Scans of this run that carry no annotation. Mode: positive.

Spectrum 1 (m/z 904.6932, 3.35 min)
Abundant, above 30% of base peak: 904.696; 341.343; 117.089; 89.058; 71.080
Less abundant, 10-30%: 896.379; 887.665; 844.622; 724.168; 709.700; 655.064; 638.877; 606.345; 600.332; 597.544; 529.566; 512.067; 460.470; 451.150; 435.297; 385.832; 309.207; 272.119; 269.803; 266.191; 176.196; 89.126; 45.032

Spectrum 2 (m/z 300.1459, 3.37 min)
Abundant, above 30% of base peak: 106.065; 93.056; 80.047; 45.031
Less abundant, 10-30%: 282.163; 282.129; 259.921; 168.081; 168.047; 147.023; 146.156; 108.084; 107.848; 107.091; 107.072; 106.090; 93.084; 91.047; 90.962; 45.047
Low abundance, below 10%: 298.194; 263.218; 133.909; 107.960; 106.138

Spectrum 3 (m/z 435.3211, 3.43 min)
Abundant, above 30% of base peak: 45.046
Less abundant, 10-30%: 367.738; 210.186; 151.997; 45.065
Low abundance, below 10%: 413.144; 398.733; 395.825; 394.721; 375.900; 354.357; 335.330; 306.760; 305.878; 304.196; 267.738; 261.053; 194.200; 127.170; 100.871; 88.881; 63.061

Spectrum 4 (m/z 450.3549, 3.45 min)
Abundant, above 30% of base peak: 60.082
Less abundant, 10-30%: 432.331; 410.925; 308.357; 203.092
Low abundance, below 10%: 444.441; 425.336; 412.369; 390.977; 315.908; 280.348; 267.891; 212.764; 193.970; 182.931; 143.123; 100.911

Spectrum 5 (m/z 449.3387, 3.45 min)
Abundant, above 30% of base peak: 59.060
Less abundant, 10-30%: 433.360; 321.151; 119.115
Low abundance, below 10%: 420.422; 388.023; 379.305; 354.228; 336.941; 230.757; 210.041; 203.246; 156.032; 137.133; 123.883; 121.990; 61.040

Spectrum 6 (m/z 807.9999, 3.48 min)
Abundant, above 30% of base peak: 807.990
Less abundant, 10-30%: 794.387; 663.455; 657.065; 651.509; 588.729; 462.036; 449.431; 397.300; 334.299; 166.839; 147.102; 108.140; 69.016; 40.923
Low abundance, below 10%: 773.632; 718.341; 697.875; 613.024; 573.394; 540.394; 533.844; 521.057; 378.734; 319.049; 296.056; 251.774; 136.072

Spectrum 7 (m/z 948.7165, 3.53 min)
Abundant, above 30% of base peak: 948.721; 931.660; 922.173; 473.411; 169.190
Less abundant, 10-30%: 877.829; 855.320; 815.548; 790.530; 773.573; 708.262; 682.065; 654.876; 654.020; 604.673; 571.438; 548.246; 397.807; 357.152; 265.173; 252.757; 153.097; 133.139; 133.092; 117.117; 117.091
Low abundance, below 10%: 878.407; 482.671

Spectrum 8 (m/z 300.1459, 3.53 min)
Abundant, above 30% of base peak: 106.062
Less abundant, 10-30%: 93.057; 78.031
Low abundance, below 10%: 282.151; 281.792; 275.950; 252.091; 246.234; 212.997; 194.778; 167.122; 106.106; 93.972; 93.086; 87.060; 65.884

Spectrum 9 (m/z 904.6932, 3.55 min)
Abundant, above 30% of base peak: 904.684; 800.642; 133.084; 89.060; 73.044
Less abundant, 10-30%: 887.633; 799.602; 677.900; 623.307; 587.166; 566.295; 512.275; 353.277; 353.208; 342.957; 300.949; 292.718; 253.273; 209.060; 126.162; 117.089; 113.147; 113.129; 89.098; 87.042; 45.034
Low abundance, below 10%: 485.294; 133.120

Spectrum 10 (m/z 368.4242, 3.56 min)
Abundant, above 30% of base peak: 368.422; 60.080; 57.071
Less abundant, 10-30%: 237.861; 148.085; 71.091; 56.060
Low abundance, below 10%: 316.960; 200.022; 112.842; 112.084; 82.951; 60.987; 56.076

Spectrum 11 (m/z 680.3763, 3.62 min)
Abundant, above 30% of base peak: 621.305; 60.082; 60.057; 59.062
Less abundant, 10-30%: 335.186; 241.063
Low abundance, below 10%: 621.529; 621.399; 597.343; 568.141; 539.643; 510.204; 509.380; 509.249; 509.176; 492.042; 443.714; 433.836; 426.748; 366.933; 307.994; 293.333; 283.008; 279.123; 235.026; 223.043; 184.078; 99.136

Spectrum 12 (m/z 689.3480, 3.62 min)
Abundant, above 30% of base peak: 69.045
Less abundant, 10-30%: 610.527; 69.080
Low abundance, below 10%: 649.328; 632.186; 622.332; 621.308; 590.509; 580.346; 552.762; 500.757; 448.689; 426.474; 411.506; 406.095; 382.353; 365.448; 359.228; 334.156; 325.360; 324.071; 241.016; 152.961; 130.948; 126.097; 96.010; 71.035; 65.043

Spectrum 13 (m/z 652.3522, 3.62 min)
Abundant, above 30% of base peak: 621.310; 509.182
Less abundant, 10-30%: 509.238; 415.783; 335.161; 233.208
Low abundance, below 10%: 621.588; 621.514; 574.291; 570.361; 565.242; 538.593; 536.635; 425.277; 418.474; 398.205; 396.831; 395.105; 383.039; 381.893; 377.808; 344.011; 313.828; 312.811; 183.234; 134.929; 133.074; 57.076

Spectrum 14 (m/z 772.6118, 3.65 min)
Abundant, above 30% of base peak: 495.443; 96.986
Less abundant, 10-30%: 762.648; 759.780; 691.546; 691.474; 646.697; 531.777; 510.208; 503.568; 497.075; 495.541; 457.308; 431.279; 426.392; 410.071; 407.108; 403.945; 389.893; 383.126; 314.781; 303.836; 272.062; 187.072; 177.125; 145.905; 91.901; 89.060

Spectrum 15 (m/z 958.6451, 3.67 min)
Abundant, above 30% of base peak: 621.312
Less abundant, 10-30%: 565.229; 509.174
Low abundance, below 10%: 633.268; 622.373; 622.308; 621.568; 509.229; 453.107; 335.154; 279.102; 271.197; 241.223; 241.194; 193.052

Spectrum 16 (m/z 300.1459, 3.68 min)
Abundant, above 30% of base peak: 300.147; 180.028; 108.077; 106.064; 93.053; 80.047; 62.059; 57.068; 45.035; 43.019
Less abundant, 10-30%: 297.373; 282.690; 274.294; 239.101; 231.272; 226.251; 212.136; 180.056; 144.059; 107.039; 102.965; 93.071; 45.065
Low abundance, below 10%: 290.782; 242.125; 95.062; 85.929

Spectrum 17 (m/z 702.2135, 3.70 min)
Abundant, above 30% of base peak: 429.088; 371.097; 355.067; 341.009; 281.066; 266.998; 223.066
Less abundant, 10-30%: 644.295; 445.128; 372.108; 315.071; 283.792; 267.984; 223.168; 222.868; 207.024; 147.094; 147.065; 131.066
Low abundance, below 10%: 698.577; 692.861; 625.603; 445.167; 435.775; 358.292; 268.028; 242.785; 134.116

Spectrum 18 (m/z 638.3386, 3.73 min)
Abundant, above 30% of base peak: 621.314; 565.248; 509.184; 335.180
Less abundant, 10-30%: 510.186; 453.125; 279.128; 271.193; 243.162; 241.055; 215.148; 159.078; 45.032
Low abundance, below 10%: 624.886; 621.431; 599.632; 593.963; 565.434; 430.052; 394.102; 342.909; 339.673; 290.127; 223.048; 177.116; 164.076; 133.089; 45.053

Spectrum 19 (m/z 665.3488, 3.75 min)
Abundant, above 30% of base peak: 45.062; 45.044
Less abundant, 10-30%: 533.874; 277.210; 259.200; 126.091
Low abundance, below 10%: 613.850; 603.195; 593.150; 590.649; 482.848; 430.385; 340.683; 337.162; 319.050; 297.293; 212.253; 172.822; 126.136; 117.001

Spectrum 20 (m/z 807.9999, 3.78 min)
Abundant, above 30% of base peak: 807.999
Less abundant, 10-30%: 675.969; 633.879; 474.578; 89.064; 78.024
Low abundance, below 10%: 789.578; 761.602; 747.056; 741.853; 721.593; 687.954; 612.882; 577.751; 577.668; 560.554; 440.092; 437.409; 431.823; 410.814; 390.950; 349.314; 296.964; 244.175; 231.219; 163.143; 151.877; 85.885

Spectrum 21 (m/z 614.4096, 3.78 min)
Abundant, above 30% of base peak: 614.404; 596.387
Less abundant, 10-30%: 610.099; 587.080; 571.171; 352.974; 340.238; 336.303; 266.154; 117.107
Low abundance, below 10%: 581.942; 550.468; 537.953; 512.912; 506.104; 458.186; 452.224; 430.230; 420.880; 258.803; 182.908; 128.033; 83.024; 47.014

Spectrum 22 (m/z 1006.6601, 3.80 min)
Abundant, above 30% of base peak: 821.436; 765.383; 709.324; 653.251; 543.251
Less abundant, 10-30%: 1006.669; 766.385; 747.401; 747.343; 731.383; 711.417; 693.386; 691.294; 675.373; 655.210; 636.233; 635.243; 619.312; 606.359; 599.299; 527.289; 487.188; 469.180; 415.736; 55.021
Low abundance, below 10%: 877.523; 859.513; 620.315

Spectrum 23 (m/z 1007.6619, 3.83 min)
Abundant, above 30% of base peak: 766.369; 765.410; 712.459; 710.327; 709.329; 675.356; 654.248; 653.253; 635.235; 599.311; 595.421; 580.959; 219.165; 205.134
Less abundant, 10-30%: 899.610; 843.506; 827.515; 747.395; 712.294; 709.279; 691.335; 655.370; 653.332; 600.901; 600.321; 415.184; 219.196; 163.108

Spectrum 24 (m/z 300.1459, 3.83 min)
Abundant, above 30% of base peak: 106.066; 93.056
Less abundant, 10-30%: 67.036
Low abundance, below 10%: 300.143; 258.091; 255.937; 246.767; 237.109; 211.993; 198.993; 172.933; 106.129; 93.091

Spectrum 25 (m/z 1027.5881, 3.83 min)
Abundant, above 30% of base peak: 1027.578; 794.593; 227.153
Less abundant, 10-30%: 945.579; 914.162; 762.521; 750.734; 709.761; 700.960; 592.031; 535.345; 480.152; 302.355; 104.991; 49.982
Low abundance, below 10%: 927.699; 860.506; 830.974; 826.162; 779.138; 666.863; 578.179; 548.758; 540.033; 510.236; 470.570; 328.184; 43.015

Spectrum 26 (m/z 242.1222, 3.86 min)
Abundant, above 30% of base peak: 106.061; 93.059
Less abundant, 10-30%: 221.162
Low abundance, below 10%: 237.864; 157.896; 106.109; 93.110

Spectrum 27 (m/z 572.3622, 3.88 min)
Abundant, above 30% of base peak: 572.355
Less abundant, 10-30%: 531.363; 318.158; 202.836
Low abundance, below 10%: 541.983; 531.445; 529.368; 514.343; 403.010; 402.398; 359.816; 337.256; 324.983; 295.030; 292.209; 235.052; 201.855; 196.119; 156.990; 144.058; 137.065; 105.079

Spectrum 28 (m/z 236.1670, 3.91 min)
Abundant, above 30% of base peak: 234.015; 193.186; 86.964; 80.057; 42.945

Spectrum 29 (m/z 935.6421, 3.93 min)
Abundant, above 30% of base peak: 750.427; 732.413; 731.410; 694.366; 693.360; 675.353; 638.302; 637.309; 583.355; 582.256; 581.234; 528.302; 527.301; 471.233; 416.172; 415.171
Less abundant, 10-30%: 935.637; 749.427; 676.356; 640.417; 620.290; 619.271; 581.344; 563.222; 472.229; 219.173; 196.828; 83.044

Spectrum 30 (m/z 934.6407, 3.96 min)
Abundant, above 30% of base peak: 749.417; 731.401; 693.361; 637.295; 619.292; 527.294; 471.245; 415.173
Less abundant, 10-30%: 899.575; 787.485; 781.127; 675.348; 583.362; 582.252; 581.247; 580.115; 433.178; 415.222
Low abundance, below 10%: 843.507; 753.781; 749.649; 749.511; 615.373; 581.294; 527.440; 472.254; 272.001; 219.164

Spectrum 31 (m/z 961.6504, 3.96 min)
Abundant, above 30% of base peak: 961.648; 45.045
Less abundant, 10-30%: 746.288; 586.390; 571.925; 558.988; 180.021
Low abundance, below 10%: 934.676; 929.840; 904.156; 900.919; 754.747; 666.684; 544.648; 544.608; 534.840; 534.388; 446.161; 421.506; 399.203; 365.987; 361.201; 203.188; 196.867; 196.828; 140.142; 113.055; 49.986

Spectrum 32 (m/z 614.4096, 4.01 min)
Abundant, above 30% of base peak: 614.406
Less abundant, 10-30%: 531.922; 492.539; 488.250; 282.040; 262.735; 240.215; 231.282; 209.245; 178.992; 68.027
Low abundance, below 10%: 558.136; 523.516; 490.438; 478.112; 465.760; 464.681; 331.961; 315.693; 294.900; 289.913; 160.818; 77.893

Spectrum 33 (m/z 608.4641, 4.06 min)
Abundant, above 30% of base peak: 608.457; 184.066; 104.104
Less abundant, 10-30%: 534.893; 432.222; 427.352; 412.906; 404.072; 375.309; 289.294; 267.824; 250.116; 216.918; 184.909; 184.102; 91.978; 91.912; 91.885; 87.008; 78.885; 70.914

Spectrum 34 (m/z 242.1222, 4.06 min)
Abundant, above 30% of base peak: 214.081; 106.064; 77.039
Less abundant, 10-30%: 208.938; 153.816; 150.098; 150.039; 128.058; 108.079; 93.062; 41.052

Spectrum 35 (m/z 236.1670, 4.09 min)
Abundant, above 30% of base peak: 177.074; 56.048
Less abundant, 10-30%: 177.137; 111.122; 94.079; 90.055; 55.950
Low abundance, below 10%: 110.035

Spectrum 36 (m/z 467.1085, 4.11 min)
Abundant, above 30% of base peak: 467.110; 202.005; 185.125; 170.034; 116.046
Less abundant, 10-30%: 412.113; 412.044; 411.057; 403.175; 271.055; 229.098; 224.208; 207.952; 199.984; 187.996; 136.109; 116.068; 101.118; 100.076; 73.903; 59.993; 57.072; 51.014
Low abundance, below 10%: 445.930; 240.727; 240.271; 219.054; 185.212

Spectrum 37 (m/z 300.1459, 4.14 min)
Abundant, above 30% of base peak: 106.065
Less abundant, 10-30%: 300.145; 92.048
Low abundance, below 10%: 295.285; 268.116; 236.109; 209.883; 208.072; 187.898; 183.017; 174.103; 165.824; 156.170; 149.047; 137.016; 106.942; 105.899; 90.924; 88.943; 81.986

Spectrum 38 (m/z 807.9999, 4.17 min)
Abundant, above 30% of base peak: 584.630; 511.547; 184.071; 175.988; 167.069
Less abundant, 10-30%: 799.340; 787.823; 773.648; 702.328; 681.748; 643.968; 632.027; 617.743; 562.210; 532.001; 474.853; 357.673; 348.725; 317.246; 306.233; 284.731; 263.994; 214.771; 187.142; 167.129; 125.016; 65.959

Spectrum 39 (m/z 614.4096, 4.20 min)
Abundant, above 30% of base peak: 614.415
Less abundant, 10-30%: 427.483; 262.979; 59.914
Low abundance, below 10%: 595.405; 567.963; 536.077; 502.752; 498.754; 408.145; 398.112; 357.750; 353.352; 241.142; 224.923; 221.047; 217.940; 183.974; 175.123; 148.933; 68.020

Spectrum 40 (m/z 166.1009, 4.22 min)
Abundant, above 30% of base peak: 107.056; 70.027; 67.055; 42.035
Less abundant, 10-30%: 70.056; 67.075
Low abundance, below 10%: 81.068; 65.949; 45.968

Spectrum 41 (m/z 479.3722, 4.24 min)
Abundant, above 30% of base peak: 257.214; 225.196; 43.052
Less abundant, 10-30%: 472.205; 471.244; 466.443; 450.029; 446.997; 445.799; 350.906; 304.066; 298.364; 265.705; 255.037; 246.821; 234.041; 222.942; 178.024; 174.106; 171.864; 139.972; 121.027; 113.081; 113.062; 57.071

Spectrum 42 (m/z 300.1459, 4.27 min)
Abundant, above 30% of base peak: 106.066; 93.057
Less abundant, 10-30%: 300.143; 252.075; 147.020; 106.110; 94.062; 43.030; 43.015
Low abundance, below 10%: 293.738; 250.821; 240.152; 224.113; 204.939; 202.231; 143.818; 93.100; 90.965; 86.921; 79.056; 73.960

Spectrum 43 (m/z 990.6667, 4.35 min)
Abundant, above 30% of base peak: 693.336; 639.411; 637.258; 619.295; 583.338; 583.290; 471.209
Less abundant, 10-30%: 988.318; 933.683; 798.591; 767.384; 740.478; 624.281; 619.910; 583.401; 563.235; 527.284; 516.079; 506.080; 491.762; 414.965; 260.173
Low abundance, below 10%: 929.523; 798.512; 675.450; 549.822; 494.385; 131.844

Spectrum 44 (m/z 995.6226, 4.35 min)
Abundant, above 30% of base peak: 995.622
Less abundant, 10-30%: 724.098; 352.262; 253.113; 148.081
Low abundance, below 10%: 818.469; 776.191; 738.588; 724.203; 718.086; 656.874; 618.241; 587.749; 570.115; 558.105; 558.055; 542.388; 452.917; 452.750; 433.513; 426.522; 406.385; 276.142; 260.784; 203.099; 148.141; 112.093; 101.923

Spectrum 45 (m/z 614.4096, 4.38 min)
Abundant, above 30% of base peak: 614.410
Less abundant, 10-30%: 173.969
Low abundance, below 10%: 600.137; 596.429; 587.456; 569.854; 568.401; 504.904; 424.874; 390.278; 329.271; 243.825; 229.824; 219.102; 216.922; 215.775; 191.917; 162.167; 154.022; 99.136; 91.017; 74.971; 71.977; 55.893

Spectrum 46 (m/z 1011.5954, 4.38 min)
Abundant, above 30% of base peak: 1011.598
Less abundant, 10-30%: 823.062; 675.793; 467.310; 422.108; 352.758; 289.940; 239.183
Low abundance, below 10%: 924.508; 872.129; 857.543; 838.806; 717.925; 677.944; 503.425; 486.350; 477.286; 352.796; 342.945; 307.219; 276.285; 271.247; 216.897; 190.109; 185.856; 177.005; 163.906; 81.897

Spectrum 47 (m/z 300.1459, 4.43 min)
Abundant, above 30% of base peak: 106.064; 81.068
Less abundant, 10-30%: 182.001; 180.046; 172.084; 149.151; 146.059; 108.075; 93.056; 81.094; 78.031; 60.082; 45.036
Low abundance, below 10%: 150.030; 147.036; 106.122; 83.098; 83.079; 78.056; 45.057

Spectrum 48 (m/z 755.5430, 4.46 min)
Abundant, above 30% of base peak: 184.068
Less abundant, 10-30%: 86.098
Low abundance, below 10%: 755.547; 723.708; 698.909; 539.634; 463.396; 461.469; 319.758; 288.341; 204.170; 184.163; 155.171; 148.910; 146.984; 125.000; 71.083

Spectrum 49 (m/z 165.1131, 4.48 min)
Abundant, above 30% of base peak: 45.033
Less abundant, 10-30%: 161.262; 159.567; 126.845; 107.817; 86.632; 82.319; 66.100; 63.103; 54.127; 49.722; 47.764; 46.535

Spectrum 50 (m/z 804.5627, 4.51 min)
Abundant, above 30% of base peak: 184.072
Less abundant, 10-30%: 466.210
Low abundance, below 10%: 785.597; 621.464; 620.472; 550.213; 518.888; 462.210; 437.830; 335.003; 328.251; 107.037; 70.943

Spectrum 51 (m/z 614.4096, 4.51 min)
Abundant, above 30% of base peak: 614.405
Less abundant, 10-30%: 596.399; 101.993; 89.059
Low abundance, below 10%: 607.690; 607.165; 596.447; 579.396; 558.395; 543.416; 536.808; 488.303; 437.926; 424.058; 372.112; 354.151; 327.341; 326.106; 302.925; 285.935; 242.022; 220.260; 214.880; 207.849; 79.893

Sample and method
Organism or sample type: Rattus norvegicus
Study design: Rats were fed diets differing in starch type (control amylopectin starch, high-amylose resistant starch, whole grain waxy flour, whole grain high-amylose flour). Plasma metabolites, especially indoles and bile salts that gut microbiota may modify, were profiled by mass spectrometry.
Treatment: control diet (Amioca starch, no resistant starch)
Method: lipidomics CSH MS/MS positive
Material: plasma
Group: pooled sample per diet group
Study: Metabolomics Workbench ST000343 - GNPS - Modification of metabolites by gut microbiota in response to diet
